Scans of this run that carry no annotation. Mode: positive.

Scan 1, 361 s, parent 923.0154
185.953 4
229.922 4
238.959 5
247.929 5
248.914 5
250.914 9
299.930 5
319.930 4
321.923 9
322.940 4
341.936 8
413.934 4
420.822 4
433.944 7
451.955 4
453.955 7
454.937 7
543.961 5
545.959 8
565.961 19
566.946 4
656.996 5
657.975 7
677.979 50
678.965 7
789.995 35
790.998 4
923.014 100

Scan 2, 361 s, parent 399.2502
82.942 6
96.964 9
101.095 36
119.054 9
119.084 21
142.954 6
161.011 5
161.093 6
179.012 10
199.072 59
209.113 8
249.038 5
266.858 6
268.054 6
273.022 7
284.871 8
285.057 5
299.162 100
300.164 11
304.893 7
306.822 6
330.230 6
335.994 6
337.103 14
356.944 6
366.951 5
397.327 10
399.253 78

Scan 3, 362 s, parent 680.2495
138.058 2
139.025 2
238.047 2
243.097 3
271.022 2
337.106 51
338.104 9
338.153 2
339.111 6
365.066 5
365.135 100
366.137 27
367.141 2
367.168 2
384.844 3
412.747 2
602.792 2
632.912 3
634.011 3
655.098 3

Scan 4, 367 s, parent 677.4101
118.924 3
179.977 3
236.922 4
271.227 3
286.801 3
297.048 5
310.872 3
337.104 48
338.079 3
338.101 3
348.866 6
358.839 5
365.053 5
365.138 100
365.365 4
366.136 24
367.123 4
368.252 3
451.050 3
472.139 3
505.089 3
573.373 3
574.373 3
577.068 7
583.909 4
631.408 4
638.439 5
677.411 26

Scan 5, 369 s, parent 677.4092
87.047 3
154.946 3
163.075 3
179.140 2
262.106 3
321.206 3
337.057 3
337.105 48
338.079 2
338.111 15
343.393 3
354.796 3
365.137 100
366.138 22
369.205 2
410.908 2
421.225 3
451.046 5
453.909 3
454.809 2
483.115 3
545.872 2
575.373 2
614.972 2
616.923 2
631.408 7
644.032 3
677.404 27

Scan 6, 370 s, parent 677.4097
149.059 4
162.944 5
163.082 4
172.067 4
291.092 4
297.076 5
337.104 84
338.068 3
338.109 22
363.170 4
365.081 6
365.138 100
366.140 18
375.059 4
403.920 4
417.098 4
444.783 3
452.916 3
479.072 5
490.780 4
511.680 6
521.084 5
521.837 5
599.052 5
613.521 4
630.198 4
632.402 5
677.408 39

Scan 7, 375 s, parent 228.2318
105.033 22
147.117 7
153.125 5
174.983 8
176.980 8
204.015 5
215.022 7
228.235 100

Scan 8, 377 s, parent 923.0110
185.951 4
227.925 6
234.965 4
245.937 7
247.934 7
250.908 5
265.934 4
297.931 4
321.929 10
341.937 4
342.924 6
433.950 4
451.964 4
453.946 9
454.942 6
456.410 5
545.958 5
565.963 15
583.996 4
657.966 5
677.911 7
677.981 26
679.981 4
789.986 46
791.000 8
808.011 5
901.993 4
923.015 100

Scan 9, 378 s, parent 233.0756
105.036 8
180.894 5
185.013 8
211.933 13
214.981 8
233.078 100

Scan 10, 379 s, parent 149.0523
77.026 13
105.015 14
105.034 100
106.037 15
126.019 18
146.999 19

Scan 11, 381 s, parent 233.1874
105.012 67
137.967 41
161.080 55
193.930 45
197.013 100
211.940 49
212.878 47
215.104 35
217.160 47
218.055 63
218.079 43

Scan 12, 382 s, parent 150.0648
105.033 100
121.039 11
131.928 10
133.084 16
135.005 10

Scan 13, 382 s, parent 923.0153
229.917 8
245.933 14
246.920 11
247.928 13
250.886 5
250.909 4
256.966 9
291.942 7
321.928 11
337.103 7
341.936 4
433.951 13
451.961 6
453.952 5
498.823 4
545.951 7
563.960 5
565.962 21
586.947 7
657.969 4
677.927 7
677.970 31
678.967 8
789.991 55
790.991 8
817.479 4
921.290 5
923.012 100

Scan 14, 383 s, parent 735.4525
133.086 7
142.946 10
192.922 7
207.071 6
230.065 8
285.136 7
286.067 6
323.055 8
337.106 7
355.028 10
366.116 8
389.137 6
413.141 6
420.748 8
451.046 6
465.071 6
466.099 6
479.103 8
550.684 8
596.097 6
622.732 13
646.936 6
649.673 7
689.464 8
690.430 6
730.929 8
732.543 18
735.444 100

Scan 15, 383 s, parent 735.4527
184.079 4
217.113 6
222.040 5
227.090 5
256.986 5
313.265 7
331.224 5
340.108 4
360.884 7
418.791 7
419.245 5
420.191 4
421.237 6
441.220 5
443.186 6
451.049 9
460.084 4
497.475 7
570.712 4
593.693 7
670.913 4
689.442 9
690.464 6
731.436 4
732.541 18
733.573 4
733.923 4
735.453 100

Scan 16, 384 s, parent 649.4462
274.911 2
337.105 100
338.107 18
339.108 3
470.077 2
649.447 14

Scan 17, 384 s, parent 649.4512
337.104 100
338.108 17
365.124 2
649.450 10

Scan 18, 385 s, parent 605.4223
178.115 7
182.936 5
262.900 5
267.118 4
281.162 5
284.887 5
285.021 4
291.012 4
293.183 6
306.873 4
337.099 9
339.220 5
365.137 5
366.138 5
383.182 5
395.031 5
400.787 6
445.021 4
467.155 4
479.008 5
494.986 8
495.276 4
507.063 5
568.195 9
575.499 4
602.365 7
602.479 4
605.422 100

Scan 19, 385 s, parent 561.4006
150.061 5
184.995 5
197.015 5
309.069 8
337.102 10
346.997 6
365.022 6
400.084 9
450.782 6
463.101 8
467.008 5
476.771 6
476.992 6
477.124 8
489.998 12
533.286 8
558.414 6
561.401 100

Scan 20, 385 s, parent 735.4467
85.029 6
87.037 5
142.951 6
191.011 11
241.107 6
261.113 7
326.863 7
337.105 6
350.808 6
376.159 6
382.864 6
464.279 7
483.176 7
489.835 7
492.791 8
520.883 7
528.987 7
535.583 10
540.068 6
607.040 6
623.028 5
635.292 6
647.073 7
657.107 8
662.410 5
689.327 6
689.448 9
735.451 100

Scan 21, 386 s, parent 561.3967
139.927 6
142.118 5
149.054 10
164.931 6
170.942 7
179.119 6
187.106 9
213.132 6
239.041 6
261.024 6
265.934 5
308.877 5
323.795 6
347.950 8
352.828 5
399.824 7
463.031 6
469.031 5
482.175 6
520.947 5
529.236 5
561.400 100

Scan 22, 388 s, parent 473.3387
142.953 75
157.122 100
247.095 72
250.003 56
270.003 75
283.035 53
289.070 62
292.878 62
310.962 66
332.967 75
344.844 81
350.896 78
358.831 72
363.170 59
366.118 50
392.818 88
409.981 84
426.827 72
428.786 53
428.867 53
471.326 50

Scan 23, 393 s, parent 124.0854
99.952 6
124.086 100

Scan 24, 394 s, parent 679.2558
203.042 2
221.047 2
235.060 3
317.272 2
336.382 2
337.107 45
338.110 6
362.693 2
365.135 100
366.145 22
367.142 6
382.868 2
384.847 2
405.095 2
406.168 2
456.071 2
470.322 2
483.015 3
510.083 3
515.892 3
579.144 2
585.518 3
628.542 3
634.804 3
637.018 2
677.394 4
677.453 4
677.592 2

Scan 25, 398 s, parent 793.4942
87.043 10
123.078 7
228.118 6
284.891 17
285.160 6
320.144 9
398.806 6
408.821 8
409.159 8
499.103 6
501.031 6
508.769 6
548.283 7
562.785 6
568.774 6
601.070 6
603.423 5
607.568 6
610.869 6
673.036 6
731.106 7
739.009 5
747.429 7
747.505 10
789.540 11
791.341 6
791.549 7
793.493 100

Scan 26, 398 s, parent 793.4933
87.041 4
117.093 3
164.932 4
183.029 5
237.997 3
285.249 3
303.825 4
337.103 4
379.058 4
396.863 4
426.746 4
469.056 3
477.036 4
534.500 3
548.875 4
649.272 3
690.438 5
700.944 3
747.478 12
749.125 6
756.859 5
771.019 4
773.575 4
785.491 4
790.530 6
791.288 3
791.535 6
793.497 100

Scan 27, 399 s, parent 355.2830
75.022 4
101.037 4
101.070 4
107.048 5
116.969 5
117.074 4
119.087 7
127.090 6
205.924 4
230.139 9
251.181 4
271.891 4
288.918 4
292.907 4
313.291 5
329.282 4
331.303 17
332.301 5
338.004 4
338.342 7
353.224 4
353.251 5
355.282 100

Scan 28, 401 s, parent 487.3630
99.984 5
105.031 6
117.087 7
119.078 7
142.946 4
154.941 9
156.996 6
198.183 6
203.972 7
233.041 4
298.898 6
312.218 5
336.859 4
337.095 5
365.133 14
366.143 6
367.137 6
388.856 6
484.472 6
487.360 100

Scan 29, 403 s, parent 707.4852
142.947 5
143.073 6
146.060 5
191.068 5
216.121 6
275.159 8
322.886 4
337.104 8
341.220 4
358.846 5
363.038 5
365.136 43
366.137 29
366.242 5
367.140 4
391.820 6
392.325 5
425.910 4
426.807 4
438.970 5
455.091 4
525.280 6
526.291 4
662.094 6
665.968 7
705.428 7
705.479 4
707.489 100

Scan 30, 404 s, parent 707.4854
133.064 4
178.984 5
184.976 10
281.148 6
290.823 5
332.827 5
337.110 6
347.024 5
358.855 4
365.134 36
366.141 16
390.867 6
394.052 6
411.060 4
438.192 5
466.776 4
534.488 5
566.488 7
578.744 5
626.951 4
664.898 4
689.028 4
700.939 6
705.280 5
707.492 100

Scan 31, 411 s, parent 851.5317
85.060 6
87.045 6
145.088 6
168.074 5
212.067 5
228.920 4
245.930 6
267.168 5
291.036 5
295.018 5
312.846 4
327.221 6
442.866 5
461.996 7
464.982 5
470.050 5
495.062 4
555.185 5
650.422 6
655.735 5
675.968 5
741.363 5
746.183 4
770.557 4
795.500 7
805.513 7
807.982 9
851.530 100

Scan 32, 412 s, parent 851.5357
87.045 4
89.049 6
164.929 4
229.119 4
245.945 5
251.061 4
284.154 5
293.172 4
428.803 5
442.822 4
446.996 6
458.877 7
472.058 4
496.802 4
535.218 4
543.952 5
600.872 5
620.635 4
645.504 8
657.313 5
706.426 4
763.477 4
804.559 4
805.532 13
808.006 18
848.602 4
849.608 6
851.533 100

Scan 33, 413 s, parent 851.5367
87.045 8
233.065 4
241.106 4
243.921 5
278.918 4
285.155 4
299.154 4
337.109 6
338.073 4
365.133 3
377.014 4
464.290 3
466.779 3
473.265 5
477.004 4
486.305 4
511.248 4
554.945 3
582.714 4
653.009 5
747.380 4
805.518 12
806.471 7
806.522 8
806.905 4
808.000 17
847.599 6
851.536 100

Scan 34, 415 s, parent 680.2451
97.994 2
204.074 4
239.095 2
240.048 4
244.846 2
254.905 2
259.122 4
280.261 2
328.040 2
334.159 2
337.051 4
337.108 45
338.109 9
353.284 2
365.091 5
365.135 100
366.141 23
367.136 4
368.054 2
398.803 2
408.829 2
538.953 2
590.775 2
634.943 2
676.921 2
677.412 6
678.465 2

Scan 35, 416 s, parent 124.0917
83.057 54
102.958 100
106.041 51
116.970 63

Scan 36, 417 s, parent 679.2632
258.872 2
266.995 3
309.126 4
337.045 2
337.103 85
338.105 18
340.820 3
364.984 2
365.032 2
365.067 8
365.139 100
366.137 17
366.205 3
367.148 11
373.071 2
381.061 2
403.200 2
428.823 2
479.081 4
484.138 2
555.316 3
574.376 4
610.717 2
631.380 3
660.479 2
677.409 6

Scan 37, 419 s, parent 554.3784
89.064 5
95.048 8
142.952 9
151.148 6
166.135 9
175.135 8
186.128 9
207.973 9
242.985 7
260.902 6
262.034 7
296.862 6
302.868 7
337.058 6
337.100 32
338.111 12
364.819 6
365.026 6
365.131 10
411.928 6
417.137 8
447.007 6
490.994 6
493.123 6
550.654 7
551.630 9
552.389 6
554.375 100

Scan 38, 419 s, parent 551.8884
81.033 23
115.964 32
147.115 23
158.119 43
186.121 36
187.128 29
193.232 22
194.116 22
197.121 26
224.973 32
242.985 20
273.191 36
289.845 20
292.902 26
325.330 20
337.106 100
338.098 25
355.085 24
389.258 60
451.038 39
468.969 25
503.333 23
525.687 39
527.056 37
529.203 22
529.331 30
529.714 26
550.211 21

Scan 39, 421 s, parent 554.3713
117.081 4
142.952 9
175.149 6
186.119 11
186.913 4
262.905 7
273.194 4
274.165 3
291.229 4
311.249 4
337.104 22
338.114 6
355.970 6
360.878 5
364.841 4
365.132 5
392.830 5
456.053 5
456.949 4
457.069 4
458.163 4
460.044 5
525.021 5
527.993 5
549.518 4
551.628 13
552.565 4
554.371 100

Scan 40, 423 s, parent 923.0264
175.981 8
183.956 8
229.924 13
245.936 9
247.933 33
248.880 9
250.910 8
259.935 8
266.918 9
309.971 9
319.932 15
321.924 12
341.928 14
411.947 11
431.939 10
433.942 14
451.944 10
453.939 13
454.931 10
543.965 10
545.947 18
563.966 9
565.966 30
677.980 46
678.948 12
789.986 100
790.990 25
808.014 9

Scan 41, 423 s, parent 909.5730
157.121 9
196.934 6
201.941 8
264.990 9
277.007 8
298.285 9
306.869 8
318.823 7
322.872 12
326.249 7
336.067 7
371.034 8
434.737 7
495.322 8
498.788 7
507.215 7
572.034 8
574.994 10
615.626 13
701.091 8
716.962 8
718.690 8
718.957 7
863.572 15
905.644 11
906.614 11
907.557 7
909.579 100

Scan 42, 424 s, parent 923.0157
160.977 4
175.991 6
229.922 6
247.931 20
250.907 4
256.964 5
258.960 5
270.931 5
319.930 11
321.929 10
339.937 10
341.943 8
411.945 7
433.939 13
453.949 12
454.948 7
543.954 6
545.960 12
563.966 5
565.962 15
566.948 6
590.870 4
657.971 5
677.976 61
789.988 27
790.981 7
921.099 7
923.010 100

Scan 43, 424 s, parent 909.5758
87.045 4
89.048 3
164.930 6
198.080 6
266.872 3
284.898 3
298.832 3
311.842 4
426.824 4
458.275 4
538.149 3
561.125 4
592.022 5
596.985 4
597.234 3
597.991 3
748.241 3
764.340 3
770.858 3
805.536 4
808.655 3
863.578 6
864.553 5
865.572 9
893.516 4
905.623 7
906.633 4
909.581 100

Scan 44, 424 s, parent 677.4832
137.007 3
164.080 3
209.026 2
211.041 3
313.281 2
337.030 2
337.104 55
338.114 4
365.137 100
366.137 17
367.149 3
367.212 3
375.128 3
492.829 2
506.755 2
554.669 2
657.472 3
677.476 28

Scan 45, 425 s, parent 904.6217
87.044 39
145.084 18
197.123 24
299.923 22
337.098 61
349.223 26
393.082 23
397.939 28
440.444 19
491.000 22
496.855 22
537.170 31
587.541 23
606.107 26
609.191 24
633.378 22
674.150 27
706.200 24
747.486 60
759.515 21
818.092 31
863.559 37
864.556 19
864.604 26
883.313 24
888.556 23
894.623 24
904.617 100

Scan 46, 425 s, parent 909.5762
206.996 3
240.036 2
261.149 3
337.104 5
339.105 3
380.833 2
398.836 2
430.194 2
435.750 3
468.828 2
472.793 2
494.848 2
524.050 2
533.931 4
577.863 3
633.254 3
645.083 2
705.450 2
802.111 3
805.508 3
810.036 2
863.565 7
864.573 3
865.582 2
883.507 3
905.612 10
906.631 10
909.576 100

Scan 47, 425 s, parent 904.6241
87.043 41
145.086 17
230.057 14
256.124 12
296.895 19
320.948 15
328.846 11
382.857 12
471.320 11
526.724 12
552.854 14
560.681 12
624.712 12
631.766 12
728.762 12
805.546 11
842.947 16
863.517 12
863.582 40
864.595 10
864.768 12
904.623 100

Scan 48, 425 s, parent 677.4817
142.951 2
163.072 2
164.933 7
175.874 3
241.079 3
337.048 2
337.105 62
338.110 10
365.137 100
366.084 4
366.142 20
367.140 7
382.865 2
481.282 3
538.531 3
601.574 3
607.150 4
677.482 22

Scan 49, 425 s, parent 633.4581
115.081 8
217.073 7
284.885 6
288.112 7
300.128 7
337.103 6
342.847 6
354.865 7
356.101 10
377.303 7
413.249 8
495.263 7
528.743 7
533.176 6
536.752 6
633.455 100

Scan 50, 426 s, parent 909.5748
172.074 3
183.064 2
204.135 3
330.254 4
341.281 3
483.032 3
599.242 3
629.321 3
631.441 3
745.069 2
755.027 2
785.641 5
805.532 7
807.548 3
815.792 2
819.437 2
837.505 3
847.107 4
863.575 8
865.572 4
884.294 2
884.692 3
888.380 3
904.061 4
905.624 13
906.593 2
906.636 7
909.576 100

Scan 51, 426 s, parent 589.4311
103.092 6
121.088 7
164.929 6
180.898 6
185.026 5
238.865 5
252.275 5
295.009 6
296.882 5
300.846 7
308.170 5
337.098 14
349.982 9
494.211 7
545.314 5
567.254 5
586.427 4
587.319 8
589.426 100

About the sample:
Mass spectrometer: maXis
Run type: blank
Project: Danone fermentation study
Repository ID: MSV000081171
